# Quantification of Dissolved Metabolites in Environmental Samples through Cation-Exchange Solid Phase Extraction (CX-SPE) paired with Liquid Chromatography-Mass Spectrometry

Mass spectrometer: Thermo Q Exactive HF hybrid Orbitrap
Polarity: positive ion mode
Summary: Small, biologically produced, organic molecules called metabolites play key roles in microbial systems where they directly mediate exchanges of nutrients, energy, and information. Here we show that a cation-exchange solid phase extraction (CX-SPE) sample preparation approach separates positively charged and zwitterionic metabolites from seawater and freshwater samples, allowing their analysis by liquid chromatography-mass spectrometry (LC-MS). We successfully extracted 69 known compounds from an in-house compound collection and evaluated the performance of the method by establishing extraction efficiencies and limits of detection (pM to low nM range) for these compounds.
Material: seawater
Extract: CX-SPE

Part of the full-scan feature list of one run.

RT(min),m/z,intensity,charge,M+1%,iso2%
1.23,112.062,3.1e4,-,-,-
1.23,590.064,2.6e4,-,-,-
1.23,150.113,2.3e4,-,-,-
1.23,110.080,2.2e4,-,-,-
1.23,194.129,1.8e4,-,-,-
1.23,416.373,1.7e4,-,-,-
1.23,370.186,1.7e4,-,-,-
1.25,164.007,4.6e4,-,-,-
1.26,105.045,1.2e5,-,-,-
1.26,406.057,2.2e4,-,-,-
1.26,506.039,2.1e4,-,-,-
1.26,158.118,1.9e4,-,-,-
1.28,615.262,4.5e4,-,-,-
1.28,229.118,4.1e4,-,-,-
1.28,458.025,3.8e4,-,-,-
1.28,407.050,3.2e4,-,-,-
1.28,372.961,2.6e4,-,-,-
1.28,422.203,2.6e4,-,-,-
1.28,226.108,2.5e4,-,-,-
1.28,328.202,2.0e4,-,-,-
1.28,135.067,1.8e4,-,-,-
1.29,396.169,3.8e4,-,-,-
1.29,579.688,2.5e4,-,-,-
1.29,371.229,2.3e4,-,-,-
1.29,226.211,2.0e4,-,-,-
1.29,308.197,1.9e4,-,-,-
1.29,445.666,1.8e4,-,-,-
1.31,484.058,2.8e4,-,-,-
1.32,198.149,2.3e4,-,-,-
1.32,175.098,2.0e4,-,-,-
1.32,216.124,1.7e4,-,-,-
1.34,449.338,3.9e4,-,-,-
1.34,678.997,2.5e4,-,-,-
1.34,280.170,2.4e4,-,-,-
1.34,452.322,2.4e4,-,-,-
1.34,410.183,2.1e4,-,-,-
1.34,128.071,1.8e4,-,-,-
1.34,191.129,1.7e4,-,-,-
1.36,313.996,4.6e4,-,-,-
1.36,355.935,3.7e4,-,-,-
1.36,397.248,3.6e4,-,-,-
1.36,628.195,3.5e4,-,-,-
1.36,145.076,3.3e4,-,-,-
1.36,218.211,2.7e4,-,-,-
1.36,251.223,2.2e4,-,-,-
1.39,366.211,2.9e4,-,-,-
1.39,540.535,2.4e4,-,-,-
1.39,505.121,1.8e4,-,-,-
1.40,680.481,5.7e4,1,56,-
1.40,708.512,5.1e4,1,50,-
1.40,292.015,4.5e4,-,-,-
1.40,440.153,3.7e4,-,-,-
1.40,578.275,3.7e4,-,-,-
1.40,554.176,3.7e4,-,-,-
1.40,610.184,3.6e4,1,55,-
1.40,178.986,2.7e4,-,-,-
1.40,223.064,2.4e4,-,-,-
1.40,664.457,2.3e4,-,-,-
1.40,416.021,2.3e4,-,-,-
1.40,398.265,2.1e4,-,-,-
1.40,209.129,1.9e4,-,-,-
1.40,210.185,1.8e4,-,-,-
1.40,370.234,1.7e4,-,-,-
1.42,247.133,9.9e4,-,-,-
1.42,370.963,5.6e4,-,-,-
1.42,197.154,4.1e4,-,-,-
1.42,536.165,3.8e4,-,-,-
1.42,399.347,2.6e4,-,-,-
1.42,389.112,2.5e4,-,-,-
1.42,302.223,2.5e4,-,-,-
1.42,684.203,2.5e4,-,-,-
1.42,356.132,2.2e4,-,-,-
1.43,308.128,6.0e4,-,-,-
1.45,461.273,5.0e4,-,-,-
1.45,326.085,4.1e4,-,-,-
1.47,126.078,3.0e4,-,-,-
1.47,360.181,2.8e4,-,-,-
1.47,343.154,2.2e4,-,-,-
1.47,261.160,2.2e4,-,-,-
1.47,305.186,2.0e4,-,-,-
1.48,341.186,1.1e5,-,-,-
1.48,233.117,7.9e4,-,-,-
1.48,341.219,7.0e4,-,-,-
1.48,292.100,5.9e4,-,-,-
1.48,314.085,4.5e4,-,-,-
1.48,295.133,2.2e4,-,-,-
1.50,227.102,1.1e5,-,-,-
1.50,328.223,6.3e4,-,-,-
1.50,305.115,3.8e4,-,-,-
1.50,327.123,3.2e4,-,-,-
1.50,356.187,2.9e4,-,-,-
1.50,422.142,2.9e4,-,-,-
1.50,350.082,1.9e4,-,-,-
1.51,255.159,6.3e4,-,-,-
1.51,312.159,5.8e4,-,-,-
1.51,263.107,4.7e4,-,-,-
1.51,344.186,3.8e4,-,-,-
1.51,342.170,3.6e4,-,-,-
1.51,309.112,3.5e4,-,-,-
1.51,279.102,3.4e4,-,-,-
